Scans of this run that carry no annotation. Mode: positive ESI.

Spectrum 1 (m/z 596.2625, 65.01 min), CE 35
435.3135 7
453.3445 3
552.4968 4
564.2720 100
578.3878 6

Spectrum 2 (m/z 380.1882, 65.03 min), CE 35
121.9467 30
129.0129 14
129.9432 5
155.0715 4
171.1729 7
176.0653 6
200.0686 6
203.8031 4
218.0409 5
241.1986 86
263.1966 4
264.1543 7
273.1852 22
275.1849 82
276.1605 9
282.1714 5
290.2637 6
291.3201 5
305.2241 7
308.2631 5
310.3428 8
316.3315 9
334.3850 35
335.2897 9
351.3105 4
361.2944 44
362.2444 100
371.3140 5

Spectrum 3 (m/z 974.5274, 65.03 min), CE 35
456.3309 18
539.3789 35
547.4651 23
551.1153 16
577.0639 40
590.4365 45
595.3812 35
613.9363 31
670.6368 24
711.3615 42
712.3863 39
716.0219 16
745.3127 36
794.3891 19
827.4700 60
832.2021 29
842.0112 58
845.2235 19
878.5172 44
884.1269 14
897.4133 46
900.3253 21
912.1006 15
928.2247 91
955.8831 100
956.5590 43
957.7348 29

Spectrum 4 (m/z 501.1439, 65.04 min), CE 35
144.9527 4
163.1004 26
275.1176 5
297.1365 5
302.8917 26
319.6733 6
321.1178 33
324.3004 10
325.0471 40
334.2809 4
338.9421 80
345.1726 7
372.9827 4
414.9010 5
419.2419 7
426.0425 5
436.2962 4
447.0562 5
465.0279 4
468.8255 9
471.2265 6
473.4873 5
479.2494 8
482.3343 28
483.1684 100
484.1892 14
491.5583 6
492.4320 11

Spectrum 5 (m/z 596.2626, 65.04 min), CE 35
435.2424 8
453.1602 4
467.3329 4
552.4431 3
564.2358 100
577.5560 3
578.4908 4

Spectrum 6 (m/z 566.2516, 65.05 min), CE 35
179.0553 8
203.0403 5
231.2226 6
233.1464 6
259.1976 35
271.1850 7
272.1859 4
273.1710 7
274.1082 5
275.2215 6
291.1471 7
316.1727 11
334.3475 10
344.2443 9
388.4149 5
401.2621 18
404.3261 13
418.6733 11
419.3503 100
420.3186 6
436.4438 27
437.2535 50
473.3552 11
490.4821 5
491.3510 30
547.8077 22
548.4168 71
549.3483 5

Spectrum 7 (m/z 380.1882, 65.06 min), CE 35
121.9931 23
129.1010 12
130.0463 7
143.1454 5
154.1034 4
157.9727 8
176.1368 8
204.2587 5
220.1484 5
238.0614 4
241.2748 78
259.3037 6
264.2433 8
273.0216 27
275.1746 71
282.3022 12
305.3791 17
306.3320 7
308.0911 10
310.2470 10
316.2045 13
321.2067 5
326.3581 5
334.1761 40
344.3652 4
361.3366 34
362.2674 100
371.4329 6

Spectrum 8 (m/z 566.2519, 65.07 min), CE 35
179.0894 7
203.1275 6
215.0941 5
231.2540 8
259.1922 45
271.0296 9
272.1332 6
273.1722 8
274.1512 7
275.2237 8
291.1649 10
316.2692 13
334.2987 10
341.2501 4
344.3481 7
388.2852 6
401.2855 20
404.3588 13
418.4191 10
419.3041 100
420.2676 8
435.3118 5
436.2527 21
437.2590 56
473.3669 15
491.4340 29
548.2922 94
549.2775 5

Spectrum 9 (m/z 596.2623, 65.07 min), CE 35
435.3251 7
453.2257 5
467.2454 5
564.2333 100
578.4871 4

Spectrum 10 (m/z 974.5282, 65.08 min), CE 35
401.2020 16
403.4079 12
453.2430 12
543.3766 7
553.6548 12
554.5083 18
563.5552 12
568.3263 14
617.7036 22
623.8773 12
641.5007 4
644.4818 5
744.5947 22
758.3365 6
774.7440 5
775.9911 27
781.5494 7
787.6955 20
790.6028 4
827.3369 8
861.3021 10
913.6146 15
928.0958 18
956.4824 100

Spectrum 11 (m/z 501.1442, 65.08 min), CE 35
162.8813 20
202.9823 5
255.2361 6
257.2418 6
302.3513 6
320.1197 10
321.0481 31
324.8320 13
329.0462 4
337.3867 10
338.9305 38
356.9932 6
361.2524 6
371.2012 6
380.2097 6
398.3136 5
433.4111 6
436.9184 7
453.9129 10
463.2790 9
464.7362 7
469.4521 13
473.8206 7
476.2109 4
482.4531 36
483.2912 100
485.3605 5
491.9293 9

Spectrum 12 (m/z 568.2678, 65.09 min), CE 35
421.2674 100
438.3509 3
439.2153 8
493.3621 7
549.3034 4

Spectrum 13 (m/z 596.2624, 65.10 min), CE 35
435.2636 6
453.1511 4
564.2615 100
577.4505 4

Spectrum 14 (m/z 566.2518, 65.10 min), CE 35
178.9677 9
203.0725 7
231.2047 8
233.0663 5
259.1019 44
271.1884 7
273.1378 10
274.1926 6
275.2464 8
284.3010 6
291.2075 11
308.1216 5
316.3616 7
334.2697 11
344.2573 7
401.2566 18
404.3934 11
418.4553 9
419.2507 93
420.4069 6
435.4495 5
436.4265 32
437.2335 50
473.4395 14
491.4042 34
530.3796 6
547.3010 7
548.3419 100

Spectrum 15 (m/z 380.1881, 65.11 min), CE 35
122.0946 13
129.1159 8
159.2079 4
176.0069 4
206.1165 5
209.9482 5
220.2193 4
241.1500 71
245.9382 4
256.1992 6
263.1679 7
264.2070 9
273.1917 17
275.2625 54
280.2562 5
282.2508 5
284.2126 6
293.3680 5
305.2187 17
308.2180 4
321.1654 6
334.2363 36
336.1476 4
339.0541 7
361.4010 46
362.2828 100
363.3228 5
370.9229 11

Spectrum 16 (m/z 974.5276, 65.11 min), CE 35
316.2109 32
451.3683 22
474.3165 26
481.3685 12
482.1188 43
530.3098 52
534.1071 12
603.4382 14
723.2592 20
724.7426 94
756.9935 32
763.6761 95
800.5323 17
820.4352 12
837.2420 44
845.5922 13
853.3686 46
871.6214 28
873.9647 27
884.5771 13
903.3763 15
916.1737 18
928.5316 28
930.6600 80
938.4992 100
949.8651 36
955.6489 92
957.9941 35

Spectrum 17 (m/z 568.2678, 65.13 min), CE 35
421.3024 100
439.1877 8
493.2708 9

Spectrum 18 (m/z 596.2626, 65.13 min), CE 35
435.2808 6
453.2201 7
564.2879 100
578.2984 6

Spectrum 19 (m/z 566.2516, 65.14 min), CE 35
179.0495 11
189.0515 5
203.0658 4
231.1585 8
232.9946 5
241.1404 5
259.1838 41
271.0525 6
272.1110 6
273.2110 7
274.1041 6
275.2585 8
291.3048 10
316.2460 12
334.2325 12
344.3196 6
401.3217 19
404.3085 12
419.2468 100
420.2653 7
435.4763 7
436.4062 27
437.2935 68
473.2938 12
491.3102 35
530.4014 5
548.2825 97
549.2885 5

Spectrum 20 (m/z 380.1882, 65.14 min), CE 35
121.9822 23
129.1190 18
142.9910 6
210.2315 6
223.2520 9
234.1818 6
241.1839 81
264.2086 11
273.1731 24
275.1803 48
276.2343 12
291.2822 10
294.7726 10
305.2520 24
306.2134 12
308.1379 14
310.0629 7
315.9869 7
330.2272 7
333.3575 9
334.2166 61
335.7389 8
347.1756 8
351.3666 11
352.2846 16
360.3179 6
362.3124 100
363.2791 13

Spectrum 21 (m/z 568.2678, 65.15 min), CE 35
421.3260 100
422.3169 23
439.1801 12
493.3055 7

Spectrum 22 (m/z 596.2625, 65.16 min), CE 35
435.3779 6
453.2086 5
564.2723 100
578.4219 3

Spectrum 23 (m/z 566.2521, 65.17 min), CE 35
179.0182 8
231.1594 6
232.9242 5
241.2173 4
259.1339 35
271.2330 7
272.1559 4
273.2374 9
274.2208 4
275.1863 9
291.1288 11
308.2051 5
316.1970 13
334.2607 13
344.3952 10
401.3951 16
404.3466 16
419.1986 100
420.3008 8
435.3674 8
436.3235 28
437.3617 58
473.3878 13
491.2309 33
504.3934 4
520.2881 5
530.3486 4
548.3073 97

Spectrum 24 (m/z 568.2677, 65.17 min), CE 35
421.3329 100
422.2822 29
439.1759 10
493.3448 7

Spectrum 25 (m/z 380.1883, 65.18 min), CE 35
122.0855 8
129.1177 10
176.1417 6
183.9588 6
206.0692 7
234.1606 7
241.1844 46
251.0598 7
259.2289 6
264.2092 8
273.2366 10
275.2256 34
276.3102 6
282.2382 11
292.9070 10
305.1856 18
306.2669 7
309.0526 5
310.1682 8
316.2829 7
319.2564 6
333.7901 7
339.2604 5
350.3492 5
351.1948 7
352.3368 7
361.3244 49
362.3238 100

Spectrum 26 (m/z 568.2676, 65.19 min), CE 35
421.3256 100
439.3232 7
493.3266 7

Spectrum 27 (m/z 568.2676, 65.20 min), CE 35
421.3191 100
422.3000 34
439.1719 12
440.2407 3
493.3141 9
494.4249 3

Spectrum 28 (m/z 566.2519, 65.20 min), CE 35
179.0104 8
203.1117 5
233.1227 7
259.2215 33
272.1653 5
273.1896 9
274.2341 7
275.1944 8
290.2778 5
291.2449 8
316.2716 12
334.3101 9
344.2675 8
367.4075 5
401.3038 23
404.1677 14
419.2109 100
420.3917 7
435.4460 11
436.2541 43
437.3373 61
473.3405 14
490.3196 5
491.3414 31
520.4199 5
547.6347 14
548.4078 100
549.2306 8

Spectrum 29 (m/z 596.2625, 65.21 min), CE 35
435.2534 4
564.2516 100
565.2900 34

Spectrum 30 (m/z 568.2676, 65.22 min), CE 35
421.3350 100
439.2135 8
493.4562 7

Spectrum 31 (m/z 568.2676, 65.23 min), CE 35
421.3189 100
422.3119 27
439.1506 10
493.3093 7
494.3898 3

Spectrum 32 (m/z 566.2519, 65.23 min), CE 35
179.0883 7
233.1464 5
241.0100 5
259.2334 27
271.0797 5
272.1295 5
273.1456 9
274.1569 7
275.2843 10
291.2124 9
316.2941 14
334.1677 8
344.2923 5
388.2894 5
401.3298 22
404.3484 18
418.3898 8
419.2860 73
420.3243 10
435.4702 15
436.3007 43
437.3265 67
473.3079 12
490.3126 9
491.3217 24
547.3616 15
548.3774 100
549.3644 4

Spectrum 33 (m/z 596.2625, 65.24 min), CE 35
435.2065 6
564.3218 100
565.2985 28
578.4496 3

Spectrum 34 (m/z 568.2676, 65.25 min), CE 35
421.3732 100
439.3041 8
493.4235 7

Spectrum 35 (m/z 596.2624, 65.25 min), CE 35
435.2756 5
564.2521 100

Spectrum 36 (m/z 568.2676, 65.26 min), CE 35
421.3230 100
422.3316 31
439.1591 13
493.3093 7

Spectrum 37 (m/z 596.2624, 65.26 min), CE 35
435.3129 6
564.2701 100
565.2746 31

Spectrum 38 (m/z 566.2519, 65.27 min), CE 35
179.0986 8
233.0934 5
258.3032 5
259.2046 21
271.2819 5
272.1035 5
273.0954 11
274.2132 5
275.2685 8
291.2343 10
316.2271 10
334.3420 6
367.2225 7
388.3062 6
401.2961 24
404.3137 16
418.3533 13
419.2996 61
420.3236 12
435.3870 22
436.3043 56
437.3312 66
473.3166 16
490.2010 9
491.3294 29
548.2505 100
549.3626 4
556.7477 5

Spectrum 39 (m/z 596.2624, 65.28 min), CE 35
435.2782 5
564.2769 100

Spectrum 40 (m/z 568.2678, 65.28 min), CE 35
421.2676 100
439.2723 8
493.3448 8

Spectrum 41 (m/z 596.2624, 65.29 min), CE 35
435.3104 5
564.2385 100
565.3775 15

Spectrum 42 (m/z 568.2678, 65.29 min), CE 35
421.3295 100
422.3781 27
439.1939 9
493.3217 8

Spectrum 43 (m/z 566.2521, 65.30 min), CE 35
179.0347 8
231.1580 5
257.2336 5
259.2341 20
271.0892 7
272.0602 5
273.2314 6
274.1183 7
275.2815 6
290.2578 5
291.2271 10
316.2888 8
334.3688 6
401.3172 17
404.2474 15
418.3492 11
419.2628 54
420.3798 14
434.1304 5
435.2557 14
436.2318 54
437.3402 61
473.3104 14
490.2691 8
491.3057 29
530.3472 5
548.2435 100
549.3134 5

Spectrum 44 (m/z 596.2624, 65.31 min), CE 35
435.2952 5
564.2758 100

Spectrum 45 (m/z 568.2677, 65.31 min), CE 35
421.2881 100
439.2774 8
493.3535 9
549.3282 4

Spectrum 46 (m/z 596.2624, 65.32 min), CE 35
435.2537 6
564.2982 100
565.3674 23

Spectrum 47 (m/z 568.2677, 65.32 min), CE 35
421.3445 100
422.3451 27
439.1467 12
493.2951 8

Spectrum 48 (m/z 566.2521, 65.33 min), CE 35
179.1246 8
257.1796 5
259.1793 29
271.0905 6
273.1444 7
290.1914 5
291.2690 11
316.2406 11
334.2193 5
367.3737 7
388.3696 6
401.1788 19
404.2952 13
417.2777 6
418.3976 23
419.3195 57
420.3802 19
435.2438 17
436.2503 63
437.2128 86
473.2657 12
490.2809 8
491.3331 27
520.2712 6
521.3737 10
547.4842 12
548.3795 100
549.4283 6

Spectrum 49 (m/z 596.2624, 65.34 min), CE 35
435.2925 6
564.3027 100

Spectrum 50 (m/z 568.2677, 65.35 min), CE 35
421.2839 100
438.3210 3
439.2387 8
493.3316 7
549.3049 5
550.3312 4

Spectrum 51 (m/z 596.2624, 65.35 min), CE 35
435.2955 7
489.1647 4
546.3985 4
564.2717 100
565.2543 27

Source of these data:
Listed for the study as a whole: Petroselinum crispum, blank sample
Instrument: LTQ-FT (Thermo Fisher Scientific)
Sample: cultivar: Paramount; tissue: root; treatment: cultivation shelf grown; organism: Petroselinum crispum
Project: LC-MS analysis of parsley
